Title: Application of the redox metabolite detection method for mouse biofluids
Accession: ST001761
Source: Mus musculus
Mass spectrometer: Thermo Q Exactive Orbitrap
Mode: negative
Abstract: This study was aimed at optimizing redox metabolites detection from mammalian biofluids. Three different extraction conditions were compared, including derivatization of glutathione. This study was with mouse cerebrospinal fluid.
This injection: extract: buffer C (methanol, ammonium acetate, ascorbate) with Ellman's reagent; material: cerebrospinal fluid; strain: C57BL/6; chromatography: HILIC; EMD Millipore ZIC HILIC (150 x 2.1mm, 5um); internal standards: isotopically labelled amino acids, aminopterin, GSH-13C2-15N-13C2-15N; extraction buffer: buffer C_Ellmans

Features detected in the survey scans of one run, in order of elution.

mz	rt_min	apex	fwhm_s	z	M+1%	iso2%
790.942	11.33	5.2e5	9	-	-	-
426.937	11.33	1.6e5	3	-	-	-
138.986	11.33	9.1e4	7	-	-	-
140.978	11.33	5.1e4	48	-	-	-
278.998	11.33	4.7e4	4	-	-	-
222.915	11.37	7.0e4	27	-	-	-
380.047	11.37	6.2e4	24	1	20	-
259.961	11.37	3.8e4	20	-	-	-
228.932	11.41	6.2e4	23	-	-	-
206.950	11.41	4.0e4	33	-	-	-
306.985	11.44	6.6e5	4	1	14	10
115.004	11.44	3.5e5	39	-	-	-
257.981	11.44	2.9e5	4	-	-	-
88.988	11.44	2.2e5	46	-	-	-
426.938	11.44	1.6e5	4	-	-	-
570.998	11.44	1.2e5	4	1	24	-
351.057	11.44	1.1e5	4	-	-	-
259.984	11.44	9.6e4	5	-	-	-
381.981	11.44	8.9e4	4	-	-	-
197.977	11.44	8.8e4	37	-	-	-
229.977	11.44	8.6e4	12	-	-	-
359.043	11.44	8.3e4	4	-	-	-
459.906	11.44	4.6e4	6	-	-	-
253.002	11.44	3.8e4	6	-	-	-
321.985	11.44	3.6e4	4	-	-	-
224.916	11.48	4.9e4	32	-	-	-
162.960	11.48	4.6e4	33	-	-	-
185.987	11.52	7.1e4	18	-	-	-
257.982	11.55	5.0e5	4	-	-	-
265.020	11.55	1.5e5	13	-	-	-
259.984	11.55	1.3e5	4	-	-	-
260.993	11.55	1.1e5	5	-	-	-
570.998	11.55	9.0e4	5	-	-	-
138.986	11.55	8.6e4	9	-	-	-
216.934	11.55	7.6e4	22	-	-	-
229.987	11.55	7.2e4	7	-	-	-
276.987	11.55	6.3e4	3	-	-	-
321.985	11.55	6.1e4	5	-	-	-
364.991	11.55	5.9e4	7	-	-	-
273.006	11.55	5.1e4	7	-	-	-
350.975	11.55	4.9e4	5	-	-	-
416.948	11.55	4.5e4	7	-	-	-
278.999	11.55	4.4e4	7	-	-	-
319.031	11.55	4.0e4	18	-	-	-
287.953	11.59	1.5e5	16	-	-	-
150.963	11.59	1.4e5	18	-	-	-
281.015	11.59	7.2e4	13	-	-	-
288.918	11.59	5.4e4	7	-	-	-
208.947	11.59	5.0e4	15	-	-	-
269.943	11.59	4.3e4	19	-	-	-
250.910	11.59	3.7e4	11	-	-	-
321.008	11.59	3.6e4	12	-	-	-
222.935	11.61	3.7e4	12	-	-	-
115.076	11.62	3.6e5	18	-	-	-
128.035	11.62	2.8e5	68	-	-	-
209.976	11.62	8.3e4	18	-	-	-
128.968	11.62	7.9e4	18	-	-	-
348.917	11.62	4.6e4	15	-	-	-
224.083	11.62	4.3e4	7	-	-	-
93.019	11.62	3.8e4	11	-	-	-
200.965	11.66	4.5e5	15	-	-	-
110.970	11.66	3.9e5	15	-	-	-
121.030	11.66	3.2e5	99	-	-	-
210.972	11.66	3.2e5	18	-	-	-
270.939	11.66	1.4e5	18	-	-	-
144.946	11.66	9.9e4	15	-	-	-
312.943	11.66	8.1e4	9	-	-	-
244.929	11.66	6.6e4	13	-	-	-
202.942	11.66	6.2e4	13	-	-	-
313.029	11.66	4.9e4	13	-	-	-
320.924	11.66	3.9e4	13	-	-	-
306.985	11.68	3.0e5	4	-	-	-
257.981	11.68	1.1e5	4	-	-	-
201.052	11.70	6.5e5	18	1	9	-
288.950	11.70	5.6e5	16	-	-	-
220.940	11.70	2.9e5	11	-	-	-
582.980	11.70	2.0e5	20	1	31	-
366.928	11.70	1.2e5	13	-	-	-
89.991	11.70	9.5e4	15	-	-	-
148.955	11.70	7.3e4	13	-	-	-
245.042	11.70	7.0e4	15	-	-	-
289.949	11.70	6.0e4	16	1	20	-
184.938	11.70	5.8e4	18	-	-	-
290.947	11.70	5.2e4	13	-	-	-
298.917	11.70	4.1e4	9	-	-	-
227.071	11.70	4.0e4	20	-	-	-
364.052	11.72	4.9e4	17	-	-	-
169.087	11.73	4.6e4	24	-	-	-
90.992	11.73	3.6e4	18	-	-	-
138.971	11.77	5.5e5	9	-	-	-
208.937	11.77	1.2e5	13	-	-	-
185.969	11.77	8.3e4	24	-	-	-
141.031	11.77	6.6e4	20	-	-	-
306.985	11.79	3.1e5	4	-	-	-
617.155	11.79	1.5e5	13	1	23	-
257.981	11.79	1.2e5	4	-	-	-
259.984	11.79	4.5e4	5	-	-	-
186.004	11.81	4.8e5	22	1	11	-
204.999	11.81	3.0e5	18	-	-	-
138.020	11.81	2.4e5	74	-	-	-
313.004	11.81	1.2e5	13	-	-	-
272.041	11.81	8.3e4	13	-	-	-
116.983	11.81	6.5e4	28	-	-	-
89.024	11.84	4.5e5	26	-	-	-
142.015	11.84	1.8e5	20	-	-	-
308.072	11.84	9.3e4	13	2	20	-
238.892	11.84	7.9e4	12	-	-	-
140.966	11.84	5.1e4	15	-	-	-
219.015	11.84	4.4e4	11	-	-	-
390.982	11.84	3.6e4	14	-	-	-
216.919	11.84	3.5e4	18	-	-	-
201.113	11.84	3.5e4	15	-	-	-
118.942	11.88	4.6e5	20	-	-	-
216.909	11.88	4.2e5	13	-	-	-
158.935	11.88	1.6e5	18	-	-	-
194.928	11.88	1.5e5	13	-	-	-
98.956	11.88	1.0e5	15	-	-	-
260.873	11.88	7.1e4	8	-	-	-
152.918	11.88	6.9e4	18	-	-	-
336.859	11.88	6.7e4	12	-	-	-
174.937	11.88	5.7e4	11	-	-	-
192.910	11.88	5.0e4	18	-	-	-
136.940	11.88	4.4e4	18	-	-	-
306.985	11.90	1.6e5	4	-	-	-
492.932	11.90	5.9e4	4	-	-	-
646.961	11.90	4.4e4	8	1	34	-
216.015	11.92	2.9e5	15	-	-	-
124.017	11.92	1.7e5	15	-	-	-
125.024	11.92	9.5e4	18	-	-	-
224.906	11.92	8.1e4	15	-	-	-
123.009	11.92	7.0e4	22	-	-	-
129.019	11.95	5.6e5	31	-	-	-
173.009	11.95	3.3e5	18	1	8	-
362.085	11.95	6.8e4	15	-	-	-
372.971	11.95	6.0e4	8	-	-	-
317.936	11.97	3.9e4	14	-	-	-
106.996	11.99	4.7e5	13	-	-	-
548.991	11.99	7.2e4	18	-	-	-
426.938	11.99	4.4e4	7	-	-	-
294.993	11.99	4.1e4	12	-	-	-
503.981	12.01	1.1e5	19	1	22	-
395.969	12.03	3.2e5	7	-	-	-
396.961	12.03	2.0e5	7	-	-	-
306.985	12.03	1.9e5	7	-	-	-
215.978	12.03	7.0e4	24	-	-	-
474.898	12.03	3.9e4	12	-	-	-
305.063	12.05	4.2e4	13	-	-	-
123.999	12.10	4.7e5	15	1	6	6
76.970	12.10	2.2e5	53	-	-	-
200.986	12.10	1.4e5	26	-	-	-
124.994	12.10	1.2e5	22	-	-	-
197.972	12.10	5.3e4	20	-	-	-
213.186	12.10	5.2e4	175	-	-	-
198.061	12.10	3.9e4	18	-	-	-
359.909	12.10	3.6e4	16	-	-	-
306.985	12.12	4.1e5	4	1	14	8
458.903	12.12	1.7e5	26	1	20	-
257.981	12.12	1.2e5	4	-	-	-
426.937	12.12	7.1e4	4	-	-	-
259.984	12.12	6.5e4	6	-	-	-
351.057	12.12	5.2e4	8	-	-	-
122.991	12.14	5.1e5	15	-	-	-
219.969	12.14	3.2e5	24	-	-	-
155.993	12.14	2.2e5	24	-	-	-
197.995	12.14	1.6e5	31	1	15	-
154.985	12.14	5.3e4	28	-	-	-
168.984	12.14	5.1e4	24	-	-	-
127.076	12.14	4.1e4	319	-	-	-
213.002	12.14	3.7e4	33	-	-	-
259.961	12.16	1.4e5	21	-	-	-
110.991	12.17	2.5e5	24	-	-	-
197.996	12.17	2.4e5	18	1	10	105
151.994	12.17	2.4e5	24	-	-	-
198.986	12.17	1.8e5	26	-	-	-
107.991	12.17	1.7e5	24	-	-	-
138.986	12.17	5.8e4	31	-	-	-
293.937	12.17	5.1e4	17	-	-	-
253.944	12.17	5.1e4	22	-	-	-
134.047	12.17	4.7e4	28	-	-	-
418.963	12.17	4.5e4	15	-	-	-
231.000	12.17	4.2e4	22	-	-	-
197.913	12.17	3.7e4	13	-	-	-
325.933	12.19	6.4e4	19	-	-	-
106.996	12.21	6.6e5	13	1	6	5
123.999	12.21	5.0e5	11	-	-	-
108.004	12.21	2.9e5	24	-	-	-
135.986	12.21	7.7e4	24	-	-	-
306.986	12.23	2.8e5	5	-	-	-
432.126	12.25	6.5e4	12	-	-	-
98.490	12.25	5.0e4	26	-	-	-
365.926	12.25	3.5e4	21	-	-	-
115.076	12.28	3.8e5	70	-	-	-
121.030	12.28	3.0e5	37	-	-	-
93.019	12.28	4.1e4	39	-	-	-
129.019	12.32	6.0e5	7	-	-	-
383.986	12.32	1.2e5	22	1	19	16
460.900	12.32	8.9e4	26	-	-	-
96.977	12.32	8.8e4	64	-	-	-
306.985	12.34	3.6e5	4	1	14	9
257.981	12.34	1.4e5	6	-	-	-
351.057	12.34	8.2e4	4	-	-	-
426.938	12.34	7.4e4	4	-	-	-
570.998	12.34	7.4e4	4	-	-	-
364.991	12.34	5.0e4	5	-	-	-
332.063	12.34	4.7e4	4	-	-	-
260.992	12.34	4.4e4	4	-	-	-
259.984	12.34	3.9e4	6	-	-	-
100.986	12.35	2.0e5	158	-	-	-
89.024	12.39	4.3e5	90	1	3	-
129.019	12.43	5.5e5	26	-	-	-
257.981	12.43	3.1e5	4	-	-	-
128.035	12.43	2.4e5	20	-	-	-
351.057	12.43	1.8e5	3	-	-	-
426.938	12.43	1.1e5	4	-	-	-
570.998	12.43	1.0e5	3	-	-	-
332.062	12.43	8.3e4	4	-	-	-
276.987	12.43	6.1e4	3	-	-	-
416.947	12.43	5.0e4	11	1	20	-
367.052	12.43	4.8e4	4	-	-	-
197.007	12.43	4.4e4	18	-	-	-
229.986	12.43	3.6e4	4	-	-	-
306.985	12.45	6.8e5	6	1	13	7
259.985	12.45	8.5e4	4	-	-	-
260.993	12.45	6.0e4	4	-	-	-
278.999	12.45	3.9e4	9	-	-	-
392.048	12.45	3.5e4	4	-	-	-
319.031	12.46	3.8e4	43	-	-	-
159.066	12.46	3.7e4	123	-	-	-
306.985	12.57	4.2e5	4	1	15	-
257.981	12.57	2.1e5	4	-	-	-
259.984	12.57	5.3e4	5	-	-	-
426.937	12.57	4.9e4	4	-	-	-
260.993	12.57	3.8e4	7	-	-	-
416.947	12.57	3.6e4	4	-	-	-
216.015	12.61	5.0e5	22	1	7	-
135.030	12.65	3.9e5	9	1	5	-
172.025	12.65	1.1e5	24	-	-	-
169.014	12.68	4.3e4	74	-	-	-
306.985	12.72	6.0e5	4	1	11	-
257.981	12.72	3.2e5	4	-	-	-
116.983	12.72	1.7e5	22	-	-	-
229.959	12.72	1.4e5	29	-	-	-
312.036	12.72	1.4e5	17	1	12	-
426.937	12.72	9.0e4	4	-	-	-
259.985	12.72	8.7e4	6	-	-	-
392.048	12.72	5.6e4	5	-	-	-
155.000	12.72	5.0e4	11	-	-	-
295.885	12.72	4.2e4	4	-	-	-
260.993	12.72	4.2e4	4	-	-	-
141.019	12.72	4.2e4	24	-	-	-
416.947	12.72	4.0e4	6	-	-	-
166.040	12.79	3.9e4	81	-	-	-
306.985	12.85	1.8e5	4	-	-	-
96.977	12.87	7.9e4	20	-	-	-
426.937	12.87	4.9e4	7	-	-	-
349.041	12.87	4.0e4	9	-	-	-
347.026	12.94	1.6e5	18	1	19	-
142.999	12.94	3.6e4	37	-	-	-
306.985	12.96	2.2e5	4	-	-	-
257.981	12.96	9.2e4	4	-	-	-
345.058	12.96	4.5e4	13	-	-	-
259.984	12.96	3.9e4	5	-	-	-
189.004	12.98	5.8e5	18	1	9	-
187.966	12.98	1.8e5	22	-	-	-
143.976	12.98	9.0e4	24	-	-	-
93.019	12.98	3.9e4	22	-	-	-
105.019	13.05	1.9e5	90	-	-	-
96.977	13.05	7.4e4	13	-	-	-
134.047	13.05	3.7e4	20	-	-	-
224.916	13.05	3.6e4	20	-	-	-
294.904	13.12	5.5e4	106	-	-	-
259.984	13.14	8.8e4	4	-	-	-
306.985	13.16	5.5e5	4	1	13	7
257.981	13.16	2.9e5	4	1	13	-
351.057	13.16	1.8e5	4	-	-	-
426.937	13.16	9.1e4	4	-	-	-
570.998	13.16	8.5e4	7	-	-	-
332.063	13.16	7.9e4	5	-	-	-
278.999	13.16	5.1e4	4	-	-	-
367.052	13.16	5.0e4	6	-	-	-
155.000	13.16	4.8e4	13	-	-	-
260.992	13.16	4.4e4	4	-	-	-
326.188	13.16	3.6e4	19	-	-	-
135.030	13.23	3.8e5	20	-	-	-
246.930	13.23	5.8e4	128	-	-	-
169.087	13.23	4.1e4	55	-	-	-
351.057	13.27	1.8e5	4	-	-	-
367.052	13.27	3.8e4	5	-	-	-
129.019	13.45	3.7e5	9	-	-	-
175.016	13.45	7.0e4	11	-	-	-
169.087	13.45	3.6e4	26	-	-	-
426.937	13.49	8.1e5	4	1	16	-
351.057	13.49	6.9e5	4	1	11	-
135.971	13.49	5.8e5	50	-	-	-
332.063	13.49	5.7e5	4	-	-	-
570.998	13.49	5.6e5	4	1	20	7
135.030	13.49	4.8e5	15	-	-	-
169.992	13.49	4.6e5	26	1	8	-
790.942	13.49	3.1e5	9	-	-	-
373.039	13.49	2.6e5	4	-	-	-
325.184	13.49	2.6e5	4	-	-	-
260.993	13.49	2.3e5	4	-	-	-
152.989	13.49	2.3e5	13	-	-	-
100.986	13.49	2.2e5	165	-	-	-
311.169	13.49	2.2e5	4	1	12	-
111.009	13.49	2.1e5	50	-	-	-
503.981	13.49	1.7e5	4	1	14	-
265.148	13.49	1.5e5	7	1	16	-
362.993	13.49	1.5e5	4	-	-	-
138.986	13.49	1.5e5	9	-	-	-
367.052	13.49	1.4e5	4	-	-	-
278.999	13.49	1.4e5	4	-	-	-
275.013	13.49	1.2e5	4	-	-	-
302.052	13.49	1.1e5	4	-	-	-
339.200	13.49	1.1e5	37	1	22	-
364.991	13.49	9.7e4	4	-	-	-
416.947	13.49	9.7e4	4	-	-	-
201.021	13.49	9.5e4	9	-	-	-
276.987	13.49	9.0e4	4	-	-	-
197.007	13.49	9.0e4	9	-	-	-
321.985	13.49	7.5e4	4	-	-	-
96.977	13.49	7.4e4	26	-	-	-
410.960	13.49	6.4e4	4	-	-	-
253.002	13.49	6.0e4	4	-	-	-
297.153	13.49	5.9e4	4	-	-	-
365.993	13.49	5.9e4	9	-	-	-
110.991	13.49	5.3e4	11	-	-	-
592.981	13.49	5.2e4	4	-	-	-
106.996	13.49	5.0e4	9	-	-	-
367.040	13.49	4.8e4	14	-	-	-
304.068	13.49	4.7e4	4	-	-	-
145.062	13.49	4.4e4	9	-	-	-
295.885	13.49	4.1e4	4	-	-	-
122.991	13.49	3.7e4	9	-	-	-
123.902	13.49	3.5e4	96	-	-	-
345.058	13.52	2.8e5	14	1	16	3
570.998	13.58	1.4e5	4	-	-	-
364.991	13.58	8.2e4	4	-	-	-
307.989	13.58	7.5e4	4	-	-	-
260.992	13.58	6.3e4	4	-	-	-
129.019	13.60	3.2e5	30	1	8	-
220.147	13.60	4.8e4	9	-	-	-
90.971	13.67	2.1e5	217	-	-	-
96.977	13.67	7.2e4	18	-	-	-
562.972	13.69	4.9e4	23	-	-	-
115.076	13.71	3.6e5	46	-	-	-
110.025	13.71	2.1e5	147	-	-	-
256.890	13.76	3.5e4	20	-	-	-
198.954	13.81	6.8e4	383	-	-	-
121.029	13.85	3.1e5	208	-	-	-
306.985	13.87	3.2e5	5	-	-	-
570.998	13.87	6.3e4	4	-	-	-
143.108	13.89	6.2e5	15	-	-	-
135.030	13.89	4.1e5	35	-	-	-
351.057	13.89	2.1e5	4	-	-	-
257.981	13.89	1.7e5	5	-	-	-
426.937	13.89	7.0e4	5	-	-	-
259.984	13.89	5.1e4	4	-	-	-
175.032	13.89	3.9e4	11	-	-	-
101.061	13.92	1.8e5	141	-	-	-
442.932	13.92	8.1e4	20	-	-	-
235.121	13.92	3.7e4	76	-	-	-
351.057	13.96	3.3e5	6	-	-	-
96.977	13.96	7.4e4	12	-	-	-
175.032	13.96	7.2e4	8	-	-	-
570.998	13.98	1.7e5	4	-	-	-
332.063	13.98	1.1e5	4	-	-	-
367.052	13.98	4.9e4	6	-	-	-
152.989	14.00	2.3e5	7	-	-	-
198.990	14.00	1.8e5	7	-	-	-
426.938	14.00	1.7e5	5	-	-	-
321.985	14.00	1.2e5	3	-	-	-
199.983	14.00	9.8e4	10	-	-	-
416.947	14.00	9.1e4	4	-	-	-
347.026	14.00	9.1e4	25	-	-	-
260.993	14.00	8.5e4	5	-	-	-
364.991	14.00	8.3e4	4	-	-	-
350.975	14.00	7.1e4	4	-	-	-
362.993	14.00	6.3e4	3	-	-	-
88.988	14.00	5.9e4	14	-	-	-
275.013	14.00	5.8e4	5	-	-	-
278.998	14.00	5.6e4	5	-	-	-
298.914	14.02	3.6e4	31	-	-	-
194.082	14.02	3.5e4	78	-	-	-
156.943	14.05	2.2e5	421	-	-	-
232.925	14.07	5.6e4	45	-	-	-
89.024	14.07	3.4e5	6	1	5	-
154.947	14.07	1.3e5	60	-	-	-
172.958	14.10	4.0e5	142	-	-	-
306.985	14.10	3.9e5	3	1	11	8
257.981	14.10	2.1e5	3	-	-	-
111.009	14.10	2.0e5	44	-	-	-
99.009	14.10	1.3e5	29	-	-	-
259.984	14.10	5.6e4	3	-	-	-
260.993	14.10	4.6e4	3	-	-	-
570.998	14.10	3.9e4	3	-	-	-
185.091	14.10	3.7e4	16	-	-	-
174.955	14.10	3.5e4	46	-	-	-
143.108	14.12	5.8e5	17	-	-	-
115.076	14.12	3.5e5	23	-	-	-
